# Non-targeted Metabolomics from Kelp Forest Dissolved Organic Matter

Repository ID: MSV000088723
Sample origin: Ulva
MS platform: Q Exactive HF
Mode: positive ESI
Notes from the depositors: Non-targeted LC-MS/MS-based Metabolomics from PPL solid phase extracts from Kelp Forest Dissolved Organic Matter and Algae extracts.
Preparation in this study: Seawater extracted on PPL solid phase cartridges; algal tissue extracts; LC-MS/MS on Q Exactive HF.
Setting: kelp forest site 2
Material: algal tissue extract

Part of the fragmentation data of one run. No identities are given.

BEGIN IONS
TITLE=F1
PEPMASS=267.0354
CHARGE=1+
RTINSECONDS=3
73.0474 100
91.0578 93
229.0015 39
252.9833 28
265.0196 24
267.0350 21
227.0222 12
251.0049 9
211.0273 8
225.0422 8
247.0128 6
248.9894 4
240.9463 4
114.0737 4
END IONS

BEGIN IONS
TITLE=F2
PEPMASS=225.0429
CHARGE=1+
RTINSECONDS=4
225.0425 100
211.0084 3
91.0578 2
93.0547 2
207.0336 2
209.0305 2
73.0472 2
132.1280 1
75.0440 1
END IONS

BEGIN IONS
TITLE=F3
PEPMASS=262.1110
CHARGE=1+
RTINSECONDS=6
239.0949 100
91.0579 65
73.0475 55
221.0840 16
257.9615 5
84.0183 5
END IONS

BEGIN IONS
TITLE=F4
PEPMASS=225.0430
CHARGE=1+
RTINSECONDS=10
225.0426 100
91.0576 3
73.0474 3
211.0097 2
207.0328 2
75.0445 2
209.0300 2
END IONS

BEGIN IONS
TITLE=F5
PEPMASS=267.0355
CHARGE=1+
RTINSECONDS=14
73.0474 100
91.0579 92
229.0016 36
252.9831 24
267.0354 22
265.0198 21
227.0227 12
251.0051 9
225.0425 7
247.0124 7
211.0274 6
248.9889 4
114.0739 4
250.9695 4
END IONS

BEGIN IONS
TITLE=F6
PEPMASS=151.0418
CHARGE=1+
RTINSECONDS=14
151.0414 100
95.0860 79
81.0703 75
93.0545 51
100.9360 51
123.0807 48
109.0651 43
105.0701 41
109.1011 40
91.0580 35
73.0474 34
67.0549 32
93.0372 27
123.0438 26
END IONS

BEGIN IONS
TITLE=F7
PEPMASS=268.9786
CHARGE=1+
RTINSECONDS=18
268.9786 100
59.0068 4
219.0695 4
223.1423 4
END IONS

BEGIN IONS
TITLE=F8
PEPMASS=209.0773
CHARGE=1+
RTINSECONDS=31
186.0612 100
158.0663 52
176.0769 30
204.0718 22
162.9938 9
168.0508 7
140.0556 7
209.0773 6
END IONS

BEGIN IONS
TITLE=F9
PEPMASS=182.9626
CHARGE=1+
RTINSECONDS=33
162.9937 100
134.9990 58
153.0094 31
144.9832 16
116.9883 11
172.9789 9
160.0643 8
113.9635 6
160.0817 5
105.0255 4
160.0466 4
104.8735 4
61.9172 4
END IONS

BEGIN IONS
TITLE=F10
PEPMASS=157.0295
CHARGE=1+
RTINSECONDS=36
139.0258 100
57.0535 59
59.0692 38
95.0108 22
157.0326 20
56.0502 20
58.0659 12
53.9398 11
115.9644 9
126.9556 8
57.0472 8
131.0664 7
75.1004 7
144.9662 7
END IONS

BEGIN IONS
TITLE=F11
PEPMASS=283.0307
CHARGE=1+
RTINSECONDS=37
166.0839 100
140.0683 52
268.9779 7
END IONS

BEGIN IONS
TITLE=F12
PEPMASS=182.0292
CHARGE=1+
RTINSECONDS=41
159.0132 100
130.9820 18
116.9665 16
144.9975 12
156.9982 7
80.9457 7
136.0754 5
122.0597 4
175.0076 4
END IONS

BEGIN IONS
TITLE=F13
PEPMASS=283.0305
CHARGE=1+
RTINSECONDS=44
268.9786 100
89.0599 20
266.9985 12
248.9821 8
135.8614 8
258.7643 7
END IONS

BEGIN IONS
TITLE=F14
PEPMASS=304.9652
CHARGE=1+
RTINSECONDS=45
225.9923 100
206.9978 25
213.9930 14
209.9615 13
205.9904 12
195.9821 12
243.0191 12
207.9819 11
194.9740 10
225.0098 9
249.0074 6
212.9853 6
153.9720 6
67.9603 4
END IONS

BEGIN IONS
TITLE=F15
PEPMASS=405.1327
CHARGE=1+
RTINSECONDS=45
137.0598 100
154.0863 57
97.0288 39
119.0488 4
352.3496 3
115.9697 3
61.0888 3
END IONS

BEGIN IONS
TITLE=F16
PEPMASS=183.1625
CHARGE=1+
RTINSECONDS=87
74.0971 100
113.9640 29
155.9756 16
131.9745 12
57.0706 10
72.9378 9
140.9828 8
139.9819 7
177.9564 7
116.9671 6
141.9592 6
159.9462 6
69.0344 5
159.9692 5
END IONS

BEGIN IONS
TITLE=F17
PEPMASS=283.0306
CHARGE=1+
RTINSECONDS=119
268.9785 100
89.0602 38
266.9987 14
133.0854 10
227.9124 9
254.7284 8
125.0705 8
220.1212 8
147.1573 7
158.0273 7
END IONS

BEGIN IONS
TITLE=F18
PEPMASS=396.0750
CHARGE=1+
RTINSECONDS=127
270.1125 100
350.0680 17
316.1174 15
396.0749 9
137.0598 7
218.2630 6
END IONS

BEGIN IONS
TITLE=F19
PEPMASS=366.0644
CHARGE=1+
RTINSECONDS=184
164.0707 100
268.0967 14
192.0656 11
286.1068 11
366.0649 9
152.0704 5
END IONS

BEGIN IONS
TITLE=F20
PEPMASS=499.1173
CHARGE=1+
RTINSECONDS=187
419.1602 100
268.0971 15
499.1183 11
314.9616 4
END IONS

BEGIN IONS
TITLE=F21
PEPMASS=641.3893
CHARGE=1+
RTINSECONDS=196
74.0971 100
216.9115 34
415.2516 10
303.3301 9
488.3431 8
472.5074 5
116.1240 5
351.3295 5
251.7422 5
92.9650 4
END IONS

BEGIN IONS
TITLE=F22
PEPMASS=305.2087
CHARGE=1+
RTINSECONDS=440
305.2084 100
295.0597 4
85.8955 3
166.8010 3
END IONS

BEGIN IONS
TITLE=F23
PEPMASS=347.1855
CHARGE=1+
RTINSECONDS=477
315.1590 100
187.0756 85
347.1841 73
219.1014 69
269.1533 22
186.1040 20
219.2561 13
219.2324 12
329.1749 11
199.0753 8
213.0896 7
78.8832 6
327.9579 6
END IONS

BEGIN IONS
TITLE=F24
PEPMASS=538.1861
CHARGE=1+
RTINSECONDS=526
303.1044 100
302.0964 11
165.9710 7
303.3193 5
248.0502 4
90.9481 3
183.9815 3
END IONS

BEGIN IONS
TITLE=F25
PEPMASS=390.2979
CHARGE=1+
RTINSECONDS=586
390.2997 100
74.0970 17
220.1871 10
261.8504 4
100.9146 4
END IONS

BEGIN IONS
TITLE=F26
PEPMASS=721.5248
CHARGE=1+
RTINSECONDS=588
74.0970 100
219.0043 21
57.0706 12
568.4755 8
307.8722 7
303.3315 6
180.0386 6
159.9811 6
98.1109 5
END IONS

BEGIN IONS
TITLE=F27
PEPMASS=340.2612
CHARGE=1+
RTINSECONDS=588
74.0970 100
98.9846 43
57.0706 12
155.0466 4
END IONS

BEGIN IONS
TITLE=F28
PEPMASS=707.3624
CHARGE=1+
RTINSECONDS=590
707.3621 100
587.4118 23
217.2559 17
184.0733 15
303.3380 4
388.0331 3
242.7248 3
449.8363 3
126.0919 3
471.3517 3
142.9397 3
89.9200 3
226.9395 2
69.0811 2
END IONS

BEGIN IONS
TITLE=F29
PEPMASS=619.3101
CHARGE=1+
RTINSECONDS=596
619.3092 100
499.3598 23
283.0182 11
181.9801 4
END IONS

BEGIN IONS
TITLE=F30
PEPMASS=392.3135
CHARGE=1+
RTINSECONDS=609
392.3136 100
236.1617 29
250.1781 17
218.2555 11
74.0969 10
332.2657 3
256.9542 2
351.6922 2
145.1298 2
END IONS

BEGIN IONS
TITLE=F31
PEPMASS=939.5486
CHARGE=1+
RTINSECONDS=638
556.1955 100
497.1813 34
629.2247 32
569.2068 6
217.1658 6
496.1748 5
597.2148 4
END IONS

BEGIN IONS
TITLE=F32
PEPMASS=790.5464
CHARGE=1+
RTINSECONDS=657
74.0971 100
184.0731 13
57.0707 10
217.9587 6
86.0969 5
236.1500 4
END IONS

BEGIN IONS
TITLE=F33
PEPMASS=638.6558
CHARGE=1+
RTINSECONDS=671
282.2790 100
310.3105 97
74.0971 58
299.3053 37
281.2958 28
309.3270 28
327.3376 27
310.3489 10
57.0707 10
565.5648 9
389.9865 6
158.8908 5
367.9295 5
126.0162 5
END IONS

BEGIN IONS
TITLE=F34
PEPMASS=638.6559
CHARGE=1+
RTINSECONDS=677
310.3103 100
282.2788 92
74.0971 50
327.3374 26
281.2946 26
309.3263 26
299.3054 23
565.5665 13
303.3345 9
345.8161 5
57.0706 4
END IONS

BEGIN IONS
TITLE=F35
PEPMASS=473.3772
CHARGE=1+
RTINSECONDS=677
74.0970 100
217.7536 31
57.0706 10
303.3356 9
157.8521 7
69.0876 6
287.7341 6
233.7323 6
57.0856 5
463.9890 5
END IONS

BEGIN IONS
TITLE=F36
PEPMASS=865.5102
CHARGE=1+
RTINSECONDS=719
639.4947 100
865.5076 35
401.2688 21
583.2540 18
609.2659 17
329.0268 9
327.2299 9
353.2667 8
313.2732 7
270.9865 7
74.0971 5
433.1979 5
303.3291 4
120.8788 4
END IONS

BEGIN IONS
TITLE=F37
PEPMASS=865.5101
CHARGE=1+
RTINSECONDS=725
639.4957 100
865.5079 48
583.2525 25
401.2657 21
609.2687 19
329.0271 12
303.3427 11
327.2287 11
270.9867 10
313.2727 7
639.3790 6
353.2647 5
613.1730 4
230.9915 4
END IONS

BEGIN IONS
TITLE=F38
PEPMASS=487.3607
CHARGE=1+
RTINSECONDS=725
487.3615 100
74.0971 13
303.3219 6
113.9046 6
457.3969 6
END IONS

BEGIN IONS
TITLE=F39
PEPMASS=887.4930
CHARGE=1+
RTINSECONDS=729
887.4921 100
583.2527 75
591.2595 71
531.2396 53
329.0273 45
631.2510 35
609.2735 27
270.9860 25
503.2447 24
559.2335 23
485.2320 18
515.2448 16
549.2485 15
349.2105 9
END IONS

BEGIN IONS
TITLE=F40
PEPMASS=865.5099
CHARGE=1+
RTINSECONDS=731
639.4949 100
865.5092 72
583.2501 36
329.0271 23
609.2700 21
270.9861 15
401.2658 14
303.3265 13
327.2300 7
313.2732 6
353.2637 6
71.0533 5
586.6239 5
335.2514 5
END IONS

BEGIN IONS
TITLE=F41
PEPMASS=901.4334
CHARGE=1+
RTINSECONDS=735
833.4443 100
555.2211 37
605.2351 30
329.0280 26
270.9868 15
303.3306 9
639.4591 7
65.9744 4
149.0788 4
END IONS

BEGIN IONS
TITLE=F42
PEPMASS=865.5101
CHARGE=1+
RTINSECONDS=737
639.4976 100
865.5080 88
583.2511 37
609.2686 32
329.0281 21
401.2654 18
270.9854 17
327.2290 13
313.2762 7
198.9646 6
288.9982 5
74.0972 5
639.3842 5
67.8857 5
END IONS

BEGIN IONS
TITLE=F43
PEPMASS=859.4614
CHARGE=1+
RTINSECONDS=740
859.4600 100
605.2374 49
581.2365 47
329.0265 33
270.9856 16
772.5349 12
303.3482 9
303.3095 8
288.9973 7
665.4698 5
327.0136 5
299.1959 5
323.1952 5
769.1829 4
END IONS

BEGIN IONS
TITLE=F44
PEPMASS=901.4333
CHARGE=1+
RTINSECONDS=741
833.4464 100
555.2220 40
605.2342 36
329.0279 18
270.9855 16
639.4578 10
833.2844 7
163.1133 6
451.1929 6
181.0218 6
END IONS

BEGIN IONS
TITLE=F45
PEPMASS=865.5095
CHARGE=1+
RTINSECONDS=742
865.5070 100
639.4960 79
583.2537 47
609.2698 30
329.0271 26
401.2652 18
270.9867 11
353.2649 10
327.2275 9
303.3193 7
313.2735 7
147.0725 6
500.7971 5
497.3983 5
END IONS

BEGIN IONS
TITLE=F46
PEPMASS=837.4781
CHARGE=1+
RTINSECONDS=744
837.4748 100
611.4639 96
583.2510 34
581.2379 25
329.0280 23
270.9866 18
351.2495 15
375.2498 11
609.2683 8
236.1502 8
301.2121 7
299.1937 6
805.5938 6
555.2131 6
END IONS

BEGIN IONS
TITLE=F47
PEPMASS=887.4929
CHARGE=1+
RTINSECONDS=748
887.4937 100
591.2592 83
531.2398 66
583.2516 59
329.0275 33
503.2434 31
609.2723 27
631.2492 24
559.2339 24
515.2428 22
270.9857 17
485.2310 15
549.2526 12
475.2096 12
END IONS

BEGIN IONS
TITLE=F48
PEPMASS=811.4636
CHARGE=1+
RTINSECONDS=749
585.4484 100
811.4528 31
583.2523 21
555.2190 13
325.2358 11
236.1478 11
329.0280 10
375.2492 9
237.1509 7
58.0658 7
301.2117 7
238.1545 6
184.0740 6
670.4944 6
END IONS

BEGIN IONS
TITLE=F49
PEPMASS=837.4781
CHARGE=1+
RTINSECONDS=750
837.4762 100
611.4625 66
583.2540 39
329.0271 31
581.2330 30
270.9879 25
236.1487 21
237.1520 11
555.2212 8
351.2515 7
426.1219 6
58.0659 6
502.3909 6
653.7016 6
END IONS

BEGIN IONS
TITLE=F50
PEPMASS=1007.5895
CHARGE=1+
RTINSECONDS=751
939.6010 100
659.3610 25
683.3594 13
497.3108 7
405.1365 5
777.5425 5
521.3060 4
347.0938 4
END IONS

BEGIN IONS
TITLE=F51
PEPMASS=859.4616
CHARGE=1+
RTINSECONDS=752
859.4596 100
605.2365 55
581.2356 53
329.0268 43
270.9864 25
772.5390 21
303.3279 10
323.1961 6
528.8453 5
124.0631 5
253.8525 5
END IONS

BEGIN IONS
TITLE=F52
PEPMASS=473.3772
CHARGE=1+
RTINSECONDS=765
74.0970 100
194.0161 6
165.0837 5
402.4358 4
END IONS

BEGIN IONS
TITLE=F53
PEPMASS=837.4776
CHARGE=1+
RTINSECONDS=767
837.4765 100
583.2505 54
581.2366 34
329.0269 28
74.0968 28
270.9859 27
611.4631 18
303.3417 10
198.9647 8
351.2510 7
301.2103 6
555.2204 5
286.9792 5
180.9933 5
END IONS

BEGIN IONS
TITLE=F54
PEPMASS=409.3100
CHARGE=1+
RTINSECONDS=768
57.0706 100
409.3098 38
241.1219 16
353.2474 15
303.3225 13
297.1838 12
247.2079 8
296.2133 8
381.3145 7
309.2207 7
281.1902 6
239.1429 5
321.9353 4
233.1884 4
END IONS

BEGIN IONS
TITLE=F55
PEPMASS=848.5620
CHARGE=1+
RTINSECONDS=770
693.5067 100
780.5767 27
706.5350 18
129.9879 14
265.9631 10
90.9772 8
411.2498 8
819.4620 6
706.8723 6
445.0180 5
251.9399 5
373.9424 5
END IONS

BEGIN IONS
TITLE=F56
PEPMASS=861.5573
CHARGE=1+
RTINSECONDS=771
667.4905 100
754.5626 33
236.1489 32
680.5209 19
113.0599 11
411.2496 11
391.2816 8
237.1499 8
548.3928 8
144.1015 7
583.2461 7
549.3926 6
90.9771 6
605.2272 5
END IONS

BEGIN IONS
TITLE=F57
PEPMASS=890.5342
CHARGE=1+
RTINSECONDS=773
667.4905 100
754.5572 29
680.5192 16
113.0602 7
429.4182 6
END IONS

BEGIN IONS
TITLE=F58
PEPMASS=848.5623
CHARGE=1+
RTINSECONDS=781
693.5067 100
129.9878 24
780.5692 21
265.9623 15
706.5319 13
113.0596 9
226.9484 7
303.3307 6
577.0850 6
95.0857 6
90.9771 6
146.9811 5
315.8127 5
197.9785 5
END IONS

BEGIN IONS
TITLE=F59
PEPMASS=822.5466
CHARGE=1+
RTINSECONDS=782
667.4909 100
754.5590 26
680.5219 17
411.2508 8
113.0601 7
85.0290 5
303.3462 4
184.0739 4
391.2815 4
57.0343 3
303.3088 3
END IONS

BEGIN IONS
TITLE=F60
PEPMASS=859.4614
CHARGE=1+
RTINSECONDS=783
859.4609 100
329.0272 28
555.2241 26
631.2531 24
270.9865 15
581.2333 10
605.2344 10
273.1807 7
673.4767 6
472.1419 6
453.0193 5
73.0504 5
99.9662 5
END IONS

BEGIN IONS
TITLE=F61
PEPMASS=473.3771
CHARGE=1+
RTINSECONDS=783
74.0971 100
303.3298 27
299.3566 8
147.8947 7
END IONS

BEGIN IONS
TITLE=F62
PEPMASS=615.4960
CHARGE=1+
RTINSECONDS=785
615.4970 100
303.3464 13
303.3112 11
337.2709 8
129.9877 8
160.1351 7
END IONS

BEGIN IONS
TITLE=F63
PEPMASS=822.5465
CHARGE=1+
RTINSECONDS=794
667.4908 100
754.5606 32
680.5189 15
184.0731 12
113.0595 11
57.0341 7
74.0972 6
391.2852 5
215.8362 5
85.0290 4
90.9899 4
519.1025 4
95.1321 4
248.8865 4
END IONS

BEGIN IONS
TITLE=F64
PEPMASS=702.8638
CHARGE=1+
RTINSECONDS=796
226.9516 100
90.9771 65
158.9642 49
184.0732 22
362.9248 6
86.0968 5
END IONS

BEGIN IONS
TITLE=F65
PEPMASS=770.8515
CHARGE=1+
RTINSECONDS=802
226.9516 100
90.9772 60
158.9641 56
362.9268 9
683.5060 8
294.9389 3
END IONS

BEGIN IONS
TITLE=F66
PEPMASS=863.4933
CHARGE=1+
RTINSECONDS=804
863.4946 100
583.2526 49
607.2521 38
329.0270 27
270.9856 17
303.3378 13
637.4760 9
288.9962 7
67.0548 5
340.7305 5
198.9643 5
325.2115 5
544.2316 5
225.1424 4
END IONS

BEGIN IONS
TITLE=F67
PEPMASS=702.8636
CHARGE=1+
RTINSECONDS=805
226.9515 100
90.9772 69
158.9640 61
184.0733 23
362.9287 5
86.0969 5
294.9385 4
125.0007 4
END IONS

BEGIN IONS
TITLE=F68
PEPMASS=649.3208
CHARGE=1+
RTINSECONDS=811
649.3158 100
529.3727 22
409.1993 22
168.9541 7
303.3166 6
142.9389 5
239.0865 3
646.4710 3
303.3504 3
395.1876 3
66.9218 3
145.0940 2
341.8495 2
END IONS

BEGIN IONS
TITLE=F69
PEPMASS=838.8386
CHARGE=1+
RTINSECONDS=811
226.9515 100
90.9772 46
158.9643 46
362.9255 18
226.9263 6
430.9184 4
765.0333 4
329.0301 4
154.0360 4
294.9400 4
138.0797 3
END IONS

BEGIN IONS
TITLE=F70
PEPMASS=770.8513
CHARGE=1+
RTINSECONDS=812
226.9513 100
90.9771 54
158.9639 51
362.9256 14
303.3304 9
226.9260 7
683.4988 6
294.9395 5
283.1800 3
END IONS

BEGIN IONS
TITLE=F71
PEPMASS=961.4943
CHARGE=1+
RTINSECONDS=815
557.2042 100
623.1750 70
535.1982 35
579.1810 9
595.1766 9
561.1793 8
456.1777 7
303.3476 6
400.1522 6
428.1858 6
539.1870 5
429.1925 5
303.3086 5
785.4830 4
END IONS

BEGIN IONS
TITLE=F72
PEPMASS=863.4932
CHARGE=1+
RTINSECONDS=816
863.4924 100
583.2520 56
607.2512 32
329.0284 27
270.9866 21
303.3376 7
198.9646 5
325.2123 5
95.9412 5
288.9953 5
734.8115 4
637.4767 4
217.1048 3
121.1187 3
END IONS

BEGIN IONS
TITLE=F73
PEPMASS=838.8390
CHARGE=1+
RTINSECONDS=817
226.9516 100
158.9642 43
90.9771 40
362.9249 16
303.3130 9
430.9110 7
294.9394 4
303.3486 4
74.0969 4
187.9208 4
419.6982 4
493.7035 3
129.8655 3
582.2332 3
END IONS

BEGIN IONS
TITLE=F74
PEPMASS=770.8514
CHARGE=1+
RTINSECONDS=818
226.9516 100
90.9771 55
158.9641 53
217.8840 16
362.9265 9
184.0733 5
74.0970 4
290.8629 4
430.9062 3
END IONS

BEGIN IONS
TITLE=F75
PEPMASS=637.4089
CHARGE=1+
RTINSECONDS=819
637.4104 100
395.1839 59
168.9542 16
303.3139 10
90.9769 8
303.3503 6
129.9880 6
256.2512 6
70.1007 5
145.9544 5
74.0970 5
131.1166 5
END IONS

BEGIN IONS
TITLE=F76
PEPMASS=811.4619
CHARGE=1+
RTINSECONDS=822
811.4612 100
583.2523 54
555.2212 39
329.0277 29
270.9858 19
120.9661 7
670.4874 6
273.1808 5
164.0085 5
288.9968 5
301.2123 5
303.3374 3
74.0969 3
62.9824 3
END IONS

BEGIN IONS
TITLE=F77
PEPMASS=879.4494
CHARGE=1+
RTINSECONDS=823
811.4622 100
583.2529 54
555.2202 29
329.0276 25
270.9865 21
303.3259 6
273.1810 5
198.9643 4
288.9975 4
301.2116 3
END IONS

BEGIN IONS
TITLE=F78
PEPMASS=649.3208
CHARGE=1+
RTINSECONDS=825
649.3189 100
529.3721 25
409.2001 7
303.3270 4
142.9391 3
239.0879 3
168.9534 3
512.5914 2
90.9770 2
73.0042 2
576.0398 2
438.6684 2
57.0129 2
END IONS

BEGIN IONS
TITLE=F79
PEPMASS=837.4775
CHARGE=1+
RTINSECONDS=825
837.4764 100
609.2670 31
329.0283 26
555.2239 24
583.2556 21
270.9868 19
581.2343 10
611.4669 8
288.9986 7
327.2261 5
404.6538 5
456.5131 5
77.0858 4
236.1487 4
END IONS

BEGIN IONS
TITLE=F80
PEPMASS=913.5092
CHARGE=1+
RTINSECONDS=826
913.5044 100
611.2837 68
329.0262 32
629.2365 24
270.9852 16
635.3229 10
634.3149 8
74.0972 8
347.1939 7
303.3402 7
594.4594 7
575.3050 6
146.9812 6
613.4626 6
END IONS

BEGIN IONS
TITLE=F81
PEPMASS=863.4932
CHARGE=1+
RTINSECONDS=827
863.4921 100
583.2532 50
607.2537 33
329.0276 29
669.5043 23
270.9854 17
325.2115 6
564.4615 5
301.2103 5
825.3414 4
228.9737 4
416.9326 3
118.9060 3
95.9407 3
END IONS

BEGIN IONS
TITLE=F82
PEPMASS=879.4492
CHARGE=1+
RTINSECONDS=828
811.4614 100
583.2523 50
555.2206 30
329.0273 26
270.9865 11
288.9964 4
273.1807 3
END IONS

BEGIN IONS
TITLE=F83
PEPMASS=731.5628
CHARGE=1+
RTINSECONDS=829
644.4934 100
657.5293 21
731.5562 15
113.0599 11
643.4873 10
303.3336 9
236.1496 6
644.3767 6
184.0730 6
502.9062 5
57.0342 5
81.0110 5
65.0403 4
203.8411 4
END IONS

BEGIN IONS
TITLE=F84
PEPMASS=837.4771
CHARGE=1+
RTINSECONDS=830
837.4768 100
609.2679 36
329.0275 29
216.7827 25
270.9864 23
555.2196 23
583.2505 21
581.2367 14
611.4649 9
303.3256 8
288.9949 5
65.9063 3
77.9071 3
END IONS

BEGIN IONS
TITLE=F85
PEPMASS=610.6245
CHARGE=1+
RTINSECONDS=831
282.2793 100
281.2947 27
299.3051 26
74.0972 18
217.0139 17
216.9886 7
282.2465 6
537.5362 6
303.3143 5
319.7299 4
128.1456 4
396.3971 3
184.9335 3
60.0558 3
END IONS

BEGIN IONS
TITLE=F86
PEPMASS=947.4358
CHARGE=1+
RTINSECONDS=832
811.4618 100
583.2509 32
555.2231 18
329.0280 14
270.9849 14
303.3399 10
148.9253 8
879.4984 6
273.1800 5
345.0226 5
669.2030 4
288.9973 4
198.9655 4
411.1809 3
END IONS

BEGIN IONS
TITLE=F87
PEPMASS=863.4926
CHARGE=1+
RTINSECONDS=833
863.4955 100
583.2529 51
669.5070 43
607.2529 40
329.0280 38
270.9851 20
564.4687 16
756.5717 12
303.3153 8
198.9639 7
774.1640 6
600.8816 6
740.0408 6
394.2013 6
END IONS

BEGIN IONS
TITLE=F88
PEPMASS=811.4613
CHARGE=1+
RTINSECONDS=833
811.4616 100
583.2525 48
555.2213 32
329.0276 26
270.9860 17
273.1803 5
288.9954 4
301.2118 4
198.9646 4
286.9801 2
120.9663 2
228.9754 2
670.4905 2
303.3393 1
END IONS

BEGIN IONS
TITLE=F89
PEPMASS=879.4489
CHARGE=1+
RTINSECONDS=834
811.4614 100
583.2519 43
555.2206 28
329.0284 20
270.9863 15
218.1779 5
198.9641 3
END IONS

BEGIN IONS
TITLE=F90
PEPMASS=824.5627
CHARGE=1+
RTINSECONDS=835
669.5067 100
756.5758 34
682.5344 16
113.0603 8
413.2654 7
391.2822 5
85.0287 4
140.1041 4
557.9241 3
175.1131 3
265.2459 3
476.0331 3
237.8832 3
END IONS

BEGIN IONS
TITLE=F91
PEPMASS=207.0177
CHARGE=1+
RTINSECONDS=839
115.9644 100
133.9748 34
184.0017 12
156.9908 9
116.9723 8
165.9911 3
END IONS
